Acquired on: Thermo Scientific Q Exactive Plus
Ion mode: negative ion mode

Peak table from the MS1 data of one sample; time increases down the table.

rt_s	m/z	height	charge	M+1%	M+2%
794	517.3153	1.5e5	1	27	-
794	534.3439	1.0e5	-	-	-
795	419.2805	3.3e5	-	-	-
795	699.3808	2.7e5	1	43	-
795	827.1862	8.0e4	-	-	-
796	297.1531	8.6e5	1	16	4
796	700.1561	5.7e5	1	24	-
796	541.3201	5.1e5	1	33	6
796	527.3050	4.2e5	1	33	-
796	678.1352	3.1e5	-	-	-
796	185.9496	2.1e5	-	-	-
796	577.3745	1.7e5	1	34	-
796	258.9159	1.5e5	-	-	-
796	192.9289	1.5e5	-	-	-
796	326.9033	1.2e5	-	-	-
796	253.9371	9.0e4	-	-	-
796	550.1107	1.8e5	1	11	-
797	745.1805	3.6e5	-	-	-
797	784.2142	2.1e5	1	27	-
797	343.2280	2.0e5	1	25	-
797	465.3223	1.8e5	-	-	-
797	762.1927	1.3e5	1	25	-
798	463.3795	1.3e5	1	38	-
798	520.2660	2.2e5	1	25	-
798	559.2767	1.0e5	-	-	-
799	725.1579	4.8e5	1	25	-
799	510.2896	3.6e5	1	29	-
799	764.1912	2.5e5	1	28	-
799	742.1481	1.3e5	-	-	-
799	759.5334	9.8e4	1	46	-
799	479.3379	8.5e5	1	31	-
799	809.2162	2.4e5	1	26	-
799	572.1314	2.3e5	1	21	-
799	339.2154	1.7e5	-	-	-
799	269.2125	1.0e5	1	20	-
799	746.1840	9.8e4	-	-	-
799	518.3491	9.1e4	-	-	-
799	477.3586	8.5e4	1	31	-
800	848.2528	1.1e5	1	29	-
800	614.1227	5.2e5	1	19	-
800	608.3183	3.9e5	1	31	-
800	579.3415	3.6e5	1	30	-
800	449.3273	2.5e5	1	36	-
800	465.3223	2.4e5	1	32	-
800	647.3289	1.0e5	-	-	-
800	587.1040	9.6e4	-	-	-
800	665.1198	8.3e4	-	-	-
800	557.3202	8.2e4	-	-	-
800	447.1613	8.2e4	-	-	-
801	845.2424	3.3e5	1	44	13
801	789.1927	3.1e5	1	23	-
801	363.2154	2.7e5	1	18	-
801	267.1967	2.1e5	1	16	-
801	828.2052	1.7e5	-	-	-
802	496.2680	3.5e5	1	24	-
802	516.3180	1.6e5	1	36	-
802	520.3643	1.1e5	1	29	-
803	477.3068	2.2e5	1	29	-
803	678.1351	6.9e5	1	20	3
803	491.3378	1.8e5	1	33	-
803	391.2255	1.4e5	-	-	-
803	651.1164	1.2e5	-	-	-
803	571.1394	1.1e5	-	-	-
803	853.2318	1.1e5	1	37	-
803	566.3464	1.1e5	1	29	-
803	588.1295	9.9e4	-	-	-
803	729.1324	9.9e4	-	-	-
804	581.0136	1.7e5	-	-	-
804	873.2561	1.1e5	1	36	-
804	583.0107	9.6e4	-	-	-
804	411.3593	3.8e5	1	26	-
805	429.2970	3.7e5	1	24	-
805	221.1548	2.8e5	1	15	-
805	463.3429	1.3e5	1	27	-
805	285.2072	1.1e5	-	-	-
805	509.3466	8.5e4	1	43	-
805	439.2465	2.6e5	1	22	-
805	725.3962	1.4e5	1	38	-
806	635.1516	6.5e5	-	-	-
806	674.1626	2.5e5	1	26	-
806	652.1421	1.3e5	-	-	-
806	561.3275	9.3e4	-	-	-
806	373.0451	9.1e4	-	-	-
806	345.2435	8.5e4	-	-	-
807	485.1156	1.8e5	1	31	16
807	389.1969	1.2e5	-	-	-
807	645.0260	9.7e4	-	-	-
807	360.2755	9.0e4	-	-	-
807	259.1915	8.3e4	-	-	-
807	191.0075	5.2e5	1	6	-
807	621.1245	4.9e5	1	32	-
807	1197.2750	3.3e5	1	67	31
807	745.1802	1.6e5	1	29	-
807	784.2140	9.1e4	1	26	-
807	394.8905	9.0e4	-	-	-
807	715.1286	8.8e4	1	18	37
808	742.1477	3.6e5	-	-	-
808	478.2939	3.0e5	1	26	-
808	793.1681	9.8e4	-	-	-
808	551.3046	9.5e4	1	26	-
